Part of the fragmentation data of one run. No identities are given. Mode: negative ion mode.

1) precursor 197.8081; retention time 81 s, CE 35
strong (>30%): 160.8418 162.8388 197.8077
medium (5-30%): 78.9587

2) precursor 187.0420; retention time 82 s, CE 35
strong (>30%): 78.9587 96.9693
medium (5-30%): 115.0204
weak (<5%): 89.0241 108.0200 151.0258 187.0416

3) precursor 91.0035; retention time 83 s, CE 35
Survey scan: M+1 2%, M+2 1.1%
strong (>30%): 50.0403 72.9928

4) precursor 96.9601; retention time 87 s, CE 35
strong (>30%): 78.9588
medium (5-30%): 96.9598
weak (<5%): 79.9570

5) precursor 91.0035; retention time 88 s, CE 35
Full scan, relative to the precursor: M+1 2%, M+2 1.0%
strong (>30%): 51.9446 72.9928

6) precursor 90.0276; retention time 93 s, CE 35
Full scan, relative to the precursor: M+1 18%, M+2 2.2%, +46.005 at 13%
strong (>30%): 90.0274
medium (5-30%): 71.0136 87.0086

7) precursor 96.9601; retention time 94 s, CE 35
strong (>30%): 78.9588
medium (5-30%): 96.9598
weak (<5%): 79.9570

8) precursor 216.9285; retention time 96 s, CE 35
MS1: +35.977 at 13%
strong (>30%): 78.9587 96.9598 96.9693
medium (5-30%): 80.9744 127.8700 154.8979 170.8929
weak (<5%): 65.9788 70.9934 71.8842 89.0243 105.0902 198.9179

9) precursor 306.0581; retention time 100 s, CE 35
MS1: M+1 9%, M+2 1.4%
strong (>30%): 61.9881
weak (<5%): 127.8696 180.0665

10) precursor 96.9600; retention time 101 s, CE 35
strong (>30%): 78.9588
medium (5-30%): 79.9571 96.9598

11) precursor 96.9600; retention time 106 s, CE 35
strong (>30%): 78.9588 96.9598
medium (5-30%): 79.9571

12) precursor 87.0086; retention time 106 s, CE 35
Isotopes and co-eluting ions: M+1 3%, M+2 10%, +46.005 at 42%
strong (>30%): 72.5742 87.0085
medium (5-30%): 51.3147 58.9766 61.8347 61.8703 67.6001 68.2923 72.5952 73.9424 77.6640 82.1683

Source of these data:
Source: Homo sapiens
MS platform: Thermo Fusion Tribrid Orbitrap
Clinical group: non-IBD control
Material: colon biopsy
Treatment: none (non-IBD control)
This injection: sample source: Biopsy; factor: Control; chromatography: Reversed phase; ACQUITY UPLC CSH C18 (100 x 1 mm, 1.7 um)
Title: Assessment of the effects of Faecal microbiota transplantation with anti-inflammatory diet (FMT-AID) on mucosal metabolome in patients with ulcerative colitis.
